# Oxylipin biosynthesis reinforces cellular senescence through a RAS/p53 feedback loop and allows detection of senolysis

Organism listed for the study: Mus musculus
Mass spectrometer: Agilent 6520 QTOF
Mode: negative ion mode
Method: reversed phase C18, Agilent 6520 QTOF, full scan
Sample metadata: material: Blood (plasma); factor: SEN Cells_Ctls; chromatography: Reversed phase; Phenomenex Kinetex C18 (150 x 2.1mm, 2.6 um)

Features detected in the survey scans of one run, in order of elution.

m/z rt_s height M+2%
167.140 1959 1.0e3 -
181.084 1959 1.0e3 -
118.059 1959 1.0e3 -
279.230 1960 1.2e3 -
151.110 1960 1.1e3 -
732.560 1960 1.0e3 -
135.079 1960 8.1e2 -
645.577 1960 7.8e2 -
177.042 1960 7.7e2 -
777.559 1961 2.3e3 -
778.566 1961 1.9e3 -
533.387 1961 1.5e3 -
806.585 1961 1.5e3 -
1055.917 1961 1.4e3 -
725.518 1961 1.4e3 -
293.175 1961 1.4e3 -
811.557 1961 1.4e3 -
843.572 1961 1.3e3 -
669.436 1961 1.1e3 -
341.965 1961 9.9e2 -
719.602 1961 9.7e2 -
1122.007 1961 9.5e2 -
777.688 1961 9.4e2 -
749.534 1962 1.8e3 -
775.549 1962 1.8e3 -
748.623 1962 1.7e3 -
868.604 1962 1.4e3 -
185.078 1962 1.1e3 -
906.645 1962 7.8e2 -
179.104 1963 1.2e3 -
773.022 1963 9.1e2 -
179.136 1963 8.4e2 -
647.597 1963 8.1e2 -
777.548 1964 2.2e3 -
727.547 1964 2.1e3 -
808.399 1964 1.8e3 -
819.595 1964 1.8e3 -
802.585 1964 1.7e3 -
288.996 1964 1.3e3 -
373.195 1964 1.3e3 -
